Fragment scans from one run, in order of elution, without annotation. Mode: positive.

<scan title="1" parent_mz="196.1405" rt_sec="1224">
<mzs>81.0729 80.0550 67.0569 55.0583 151.0130 92.0570 91.0529 72.9388 55.9386 93.0719 82.0808 68.0580 95.0875 82.9600 56.9459 94.0739 79.0513 78.0457 136.1236 117.0655 108.0845 107.0891</mzs>
<intensities>100.0 76.7 64.7 47.1 46.8 42.6 42.4 35.2 30.9 30.6 23.0 20.9 18.6 17.3 14.4 12.3 11.3 11.2 11.1 6.9 6.6 6.6</intensities>
</scan>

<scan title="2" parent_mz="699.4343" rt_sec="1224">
<mzs>369.1925 699.4297 333.1735 251.0950 211.0643 351.1837 387.2064 223.1001 681.3894 368.0128</mzs>
<intensities>100.0 70.3 18.8 10.4 9.0 5.7 3.3 1.8 1.1 1.1</intensities>
</scan>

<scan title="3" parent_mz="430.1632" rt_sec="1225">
<mzs>266.0656 211.0602 370.1922 371.1839 277.0534 227.0326 172.9910 271.0637 267.0734 164.9954 253.0519 70.9588 231.0367 127.9916</mzs>
<intensities>100.0 44.5 36.9 29.5 25.5 23.1 20.2 18.9 18.8 14.8 12.2 9.7 5.8 4.3</intensities>
</scan>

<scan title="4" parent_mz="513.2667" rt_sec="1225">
<mzs>369.2072 369.1828 333.1677 298.1800 251.0824 333.1883 211.0625</mzs>
<intensities>100.0 80.0 57.0 53.9 33.0 19.0 15.1</intensities>
</scan>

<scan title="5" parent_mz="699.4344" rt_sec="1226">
<mzs>369.1939 699.4338 333.1745 211.0643 251.0949 351.1811 387.2002 368.0167 223.0986 315.1641</mzs>
<intensities>100.0 64.6 16.1 9.5 8.3 4.8 3.6 2.2 1.3 1.2</intensities>
</scan>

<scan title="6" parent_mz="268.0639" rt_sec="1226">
<mzs>227.0386 179.0160 225.0220 112.9707 72.9413 152.9972 82.9551 126.9866 181.0267 120.9678 241.0041 70.9584 209.0361 56.9451 207.0072 150.9427 209.0233 55.0634 68.9404 67.0552 55.9355</mzs>
<intensities>100.0 47.4 34.9 27.1 18.9 16.4 16.1 15.0 14.9 14.6 13.8 11.2 9.6 8.4 6.4 5.4 4.8 3.3 1.8 1.8 1.7</intensities>
</scan>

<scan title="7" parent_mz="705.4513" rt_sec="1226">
<mzs>375.2121 339.1916 357.2011 631.4151 243.0970 685.4336 409.2177 369.1951 337.1942 649.4200 595.4079 527.3082 353.2328 531.3099 667.4276 389.1835 613.4143 217.0791 613.3982 375.2477 685.4126 231.0943</mzs>
<intensities>100.0 11.8 10.2 6.5 5.9 4.7 4.3 4.3 4.1 3.9 3.8 3.7 3.6 3.1 3.0 2.7 2.2 2.2 2.0 1.9 1.8 1.8</intensities>
</scan>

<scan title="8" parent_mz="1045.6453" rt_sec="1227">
<mzs>715.4137 385.1671 267.0677 386.1532 715.3716 353.2264 349.1449 699.4463 268.0732 227.0450</mzs>
<intensities>100.0 44.5 25.5 13.9 9.5 8.0 7.9 3.7 2.3 2.1</intensities>
</scan>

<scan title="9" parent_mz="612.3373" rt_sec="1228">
<mzs>388.2221 291.1669 357.0627 266.9959 70.0664 594.2164 194.1186 356.0625 355.0611 355.0898 222.0859 401.9955 197.1214 322.1752 283.0608 402.9892 98.0561 283.0406 268.9973 239.1414 221.0765 73.0533</mzs>
<intensities>100.0 26.3 23.3 12.9 11.4 10.7 10.4 8.3 8.3 8.3 7.9 7.1 5.6 4.7 4.4 3.5 3.5 3.0 2.9 2.7 2.6 2.3</intensities>
</scan>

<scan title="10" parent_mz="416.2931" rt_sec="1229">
<mzs>370.1985 211.0612 212.0642 297.1623 223.1005 334.1745 334.1926 181.0457 258.1749 129.0571</mzs>
<intensities>100.0 54.2 16.3 9.6 8.4 6.8 6.8 5.0 3.0 2.1</intensities>
</scan>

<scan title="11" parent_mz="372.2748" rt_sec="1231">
<mzs>267.9988 251.9718 356.0741 267.0039 250.9682 73.0482 249.9978 222.9411 129.0567 249.9805 282.0441 266.0140 266.0322 355.1135 269.9817 193.9762 167.0768 223.9341 191.9951 74.0524 149.0459 134.0148</mzs>
<intensities>100.0 52.6 40.2 34.7 27.8 27.6 17.8 13.1 12.8 10.9 10.5 10.2 10.2 9.4 8.2 7.0 6.5 5.6 5.2 4.9 4.6 4.4</intensities>
</scan>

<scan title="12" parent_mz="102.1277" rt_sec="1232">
<mzs>102.1240 58.0656 60.9868 61.9295 74.1003</mzs>
<intensities>100.0 95.6 58.5 18.9 5.2</intensities>
</scan>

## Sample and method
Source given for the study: vinegar
Instrument: Agilent 5977B,  TripleTOF5600
Material: commercial vinegar
Dataset: Comprehensive Metabolomic Comparison of Five Cereal Vinegars Using Non-Targeted and Chemical Isotope Labeling LC-MS Analysis
Tags: GC-MS, LC-MS
